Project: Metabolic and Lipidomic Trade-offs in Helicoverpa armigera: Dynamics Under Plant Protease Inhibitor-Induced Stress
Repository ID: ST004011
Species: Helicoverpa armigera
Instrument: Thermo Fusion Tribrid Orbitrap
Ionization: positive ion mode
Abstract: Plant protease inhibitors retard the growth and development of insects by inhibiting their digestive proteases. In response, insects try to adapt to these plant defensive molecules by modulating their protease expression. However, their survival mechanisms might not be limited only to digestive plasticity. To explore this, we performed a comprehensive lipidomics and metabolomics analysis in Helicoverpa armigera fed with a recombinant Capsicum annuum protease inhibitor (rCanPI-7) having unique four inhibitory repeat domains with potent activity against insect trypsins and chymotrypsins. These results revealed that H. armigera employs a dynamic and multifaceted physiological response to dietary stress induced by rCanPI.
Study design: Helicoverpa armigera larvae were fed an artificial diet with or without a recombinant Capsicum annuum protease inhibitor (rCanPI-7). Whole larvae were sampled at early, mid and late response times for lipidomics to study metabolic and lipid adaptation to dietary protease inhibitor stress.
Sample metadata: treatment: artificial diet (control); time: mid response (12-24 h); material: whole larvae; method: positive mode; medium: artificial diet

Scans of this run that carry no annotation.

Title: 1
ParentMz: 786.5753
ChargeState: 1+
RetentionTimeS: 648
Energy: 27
productMz: [184.072, 601.515, 186.076, 185.076, 187.080, 86.096, 95.085, 81.069, 109.101, 124.999]
i: [1.000, 0.445, 0.315, 0.296, 0.072, 0.046, 0.033, 0.024, 0.023, 0.022]

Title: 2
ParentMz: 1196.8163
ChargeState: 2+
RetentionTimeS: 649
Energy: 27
productMz: [805.550, 804.546, 621.481, 622.484, 745.472, 564.227, 746.477, 730.289, 732.414, 731.292, 563.223, 676.352, 146.981, 733.417]
i: [1.000, 0.919, 0.810, 0.734, 0.643, 0.619, 0.592, 0.554, 0.454, 0.429, 0.423, 0.423, 0.415, 0.400]

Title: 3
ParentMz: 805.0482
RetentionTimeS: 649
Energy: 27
productMz: [621.482, 146.981, 745.474, 622.485, 599.500, 86.096, 746.477, 465.235, 600.503]
i: [1.000, 0.608, 0.255, 0.208, 0.204, 0.146, 0.061, 0.047, 0.044]

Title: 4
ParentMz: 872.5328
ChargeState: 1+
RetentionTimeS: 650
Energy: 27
productMz: [621.481, 745.473, 804.546, 146.981, 599.499, 86.096, 465.235, 575.500]
i: [1.000, 0.518, 0.503, 0.349, 0.175, 0.118, 0.047, 0.037]

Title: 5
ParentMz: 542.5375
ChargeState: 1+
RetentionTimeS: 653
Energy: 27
productMz: [542.538, 257.265, 312.296, 256.262, 313.299, 258.268, 311.292, 285.296, 284.265, 284.293, 286.300, 285.268, 283.261]
i: [1.000, 0.110, 0.088, 0.075, 0.067, 0.049, 0.035, 0.033, 0.026, 0.019, 0.019, 0.016, 0.012]

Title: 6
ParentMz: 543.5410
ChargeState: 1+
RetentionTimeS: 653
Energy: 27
productMz: [543.541, 257.265, 313.299, 258.268, 312.296, 256.262, 314.302, 285.296, 286.299, 259.271, 285.268, 284.264, 311.292, 287.302]
i: [1.000, 0.094, 0.078, 0.071, 0.052, 0.043, 0.041, 0.024, 0.024, 0.021, 0.021, 0.018, 0.016, 0.010]

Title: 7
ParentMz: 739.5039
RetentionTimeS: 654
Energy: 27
productMz: [598.485, 164.007, 576.503, 120.965, 696.461, 739.502, 597.481, 165.011, 440.222, 616.495, 439.219, 575.500, 145.997]
i: [1.000, 0.875, 0.463, 0.396, 0.282, 0.189, 0.068, 0.042, 0.037, 0.032, 0.028, 0.027, 0.027]

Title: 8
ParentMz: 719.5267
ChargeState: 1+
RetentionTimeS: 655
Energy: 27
productMz: [578.509, 184.072, 576.503, 577.506, 95.085, 81.069, 109.101, 123.116, 96.088, 240.239]
i: [1.000, 0.449, 0.261, 0.177, 0.054, 0.040, 0.035, 0.025, 0.025, 0.020]

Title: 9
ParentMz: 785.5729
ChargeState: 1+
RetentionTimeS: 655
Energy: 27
productMz: [184.072, 185.076, 186.076, 86.096, 187.080, 124.999]
i: [1.000, 0.334, 0.227, 0.040, 0.027, 0.023]

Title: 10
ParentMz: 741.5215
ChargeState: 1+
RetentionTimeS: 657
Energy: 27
productMz: [600.502, 601.515, 95.085, 599.499, 81.069, 184.072, 133.100, 109.101, 263.235, 123.116, 264.238, 121.100, 135.116, 93.069]
i: [1.000, 0.132, 0.069, 0.067, 0.058, 0.050, 0.039, 0.038, 0.036, 0.033, 0.030, 0.030, 0.026, 0.021]

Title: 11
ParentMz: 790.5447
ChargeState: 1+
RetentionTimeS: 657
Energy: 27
productMz: [605.537, 604.534, 603.531, 184.072, 95.085, 109.100, 81.069, 601.514, 123.116, 263.235, 97.101]
i: [1.000, 0.204, 0.144, 0.056, 0.053, 0.043, 0.042, 0.032, 0.024, 0.024, 0.024]

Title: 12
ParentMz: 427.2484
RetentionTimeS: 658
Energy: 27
productMz: [427.248, 229.000, 297.062, 265.072, 281.067, 214.984, 279.088, 213.005, 295.083, 197.010, 347.150, 247.010, 210.990, 203.126]
i: [1.000, 0.541, 0.264, 0.241, 0.197, 0.154, 0.146, 0.144, 0.119, 0.080, 0.078, 0.062, 0.054, 0.053]

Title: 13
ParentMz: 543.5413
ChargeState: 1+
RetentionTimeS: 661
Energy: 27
productMz: [543.541, 257.265, 258.268, 313.299, 312.296, 256.262, 314.301, 259.271, 286.299, 285.296, 285.268, 311.292, 284.265, 286.271]
i: [1.000, 0.092, 0.072, 0.069, 0.058, 0.046, 0.040, 0.024, 0.023, 0.023, 0.021, 0.016, 0.013, 0.011]

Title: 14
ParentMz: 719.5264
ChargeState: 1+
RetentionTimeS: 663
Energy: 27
productMz: [578.509, 184.072, 576.503, 577.506, 81.069, 95.085, 109.101, 96.088, 123.116, 110.104, 264.238, 240.239, 82.073]
i: [1.000, 0.512, 0.238, 0.184, 0.044, 0.044, 0.029, 0.021, 0.021, 0.021, 0.020, 0.020, 0.020]

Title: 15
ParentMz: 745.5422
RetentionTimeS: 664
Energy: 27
productMz: [184.072, 604.525, 86.096]
i: [1.000, 0.076, 0.026]

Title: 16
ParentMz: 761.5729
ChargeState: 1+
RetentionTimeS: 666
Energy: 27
productMz: [184.072, 185.076, 186.076, 86.096, 187.080, 761.574]
i: [1.000, 0.358, 0.265, 0.033, 0.032, 0.025]

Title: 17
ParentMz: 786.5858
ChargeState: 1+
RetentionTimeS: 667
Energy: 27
productMz: [184.073, 185.075, 186.076, 86.096]
i: [1.000, 0.252, 0.091, 0.031]

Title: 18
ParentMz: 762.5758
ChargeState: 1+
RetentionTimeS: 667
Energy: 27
productMz: [184.072, 186.076, 185.076, 187.080, 577.515, 86.096, 762.575]
i: [1.000, 0.459, 0.445, 0.104, 0.072, 0.042, 0.032]

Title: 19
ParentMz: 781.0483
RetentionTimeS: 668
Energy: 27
productMz: [597.481, 146.981, 721.473, 575.500, 598.485, 86.096, 184.072, 722.477, 576.503, 465.234]
i: [1.000, 0.725, 0.311, 0.264, 0.194, 0.180, 0.135, 0.075, 0.053, 0.037]

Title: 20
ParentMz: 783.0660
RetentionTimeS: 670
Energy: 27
productMz: [184.072, 86.096, 185.075]
i: [1.000, 0.036, 0.023]

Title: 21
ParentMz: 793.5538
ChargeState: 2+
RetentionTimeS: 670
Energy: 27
productMz: [597.481, 623.497, 146.981, 780.546, 806.562, 721.473, 747.488, 86.096, 604.533, 575.499, 807.565, 601.516, 781.549, 184.072]
i: [1.000, 0.931, 0.826, 0.799, 0.681, 0.640, 0.606, 0.237, 0.223, 0.214, 0.214, 0.178, 0.156, 0.152]

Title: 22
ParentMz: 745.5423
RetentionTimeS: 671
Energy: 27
productMz: [184.072, 604.525, 86.096]
i: [1.000, 0.078, 0.024]

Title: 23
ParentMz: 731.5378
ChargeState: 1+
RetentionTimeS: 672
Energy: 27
productMz: [590.518, 184.072, 589.515, 95.085, 185.076, 109.101, 81.069, 123.116]
i: [1.000, 0.558, 0.069, 0.056, 0.053, 0.033, 0.029, 0.027]

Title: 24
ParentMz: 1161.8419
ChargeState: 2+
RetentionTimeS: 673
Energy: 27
productMz: [184.072, 780.547, 721.473, 597.481, 758.564, 806.561, 146.981, 781.549, 623.496, 86.096, 747.489, 784.579, 722.478, 598.483]
i: [1.000, 0.223, 0.160, 0.160, 0.152, 0.121, 0.101, 0.098, 0.081, 0.077, 0.064, 0.064, 0.045, 0.044]

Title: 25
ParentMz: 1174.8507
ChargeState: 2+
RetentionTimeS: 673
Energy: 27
productMz: [184.072, 806.562, 623.497, 780.547, 747.488, 784.580, 146.981, 807.565, 721.473, 758.565, 597.481, 86.096, 781.549, 624.499]
i: [1.000, 0.244, 0.161, 0.145, 0.137, 0.125, 0.094, 0.087, 0.079, 0.076, 0.074, 0.073, 0.047, 0.046]

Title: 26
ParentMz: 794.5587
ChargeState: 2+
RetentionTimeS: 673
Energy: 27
productMz: [146.981, 184.072, 623.497, 597.481, 598.484, 624.500, 806.562, 781.549, 807.566, 747.489, 780.546, 748.492, 722.477, 721.473]
i: [1.000, 0.799, 0.704, 0.578, 0.566, 0.547, 0.477, 0.467, 0.458, 0.408, 0.360, 0.352, 0.350, 0.331]

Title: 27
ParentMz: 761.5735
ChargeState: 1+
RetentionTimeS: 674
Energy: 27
productMz: [184.072, 185.076, 186.076, 86.096, 187.080, 761.574]
i: [1.000, 0.347, 0.261, 0.034, 0.034, 0.024]

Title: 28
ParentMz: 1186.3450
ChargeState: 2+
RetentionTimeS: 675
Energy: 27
productMz: [806.562, 623.497, 807.565, 747.489, 146.981, 780.546, 624.500, 748.492, 781.550, 597.481, 721.473, 184.072, 598.484, 86.096]
i: [1.000, 0.804, 0.716, 0.609, 0.523, 0.492, 0.431, 0.395, 0.346, 0.326, 0.287, 0.224, 0.224, 0.202]

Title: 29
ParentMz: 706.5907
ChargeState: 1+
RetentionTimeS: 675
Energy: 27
productMz: [184.072, 185.076, 547.524, 565.536, 186.076, 86.096]
i: [1.000, 0.160, 0.103, 0.096, 0.033, 0.030]

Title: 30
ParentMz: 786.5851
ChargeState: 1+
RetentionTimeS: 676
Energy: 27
productMz: [184.072, 185.076, 186.076, 86.096]
i: [1.000, 0.242, 0.087, 0.034]
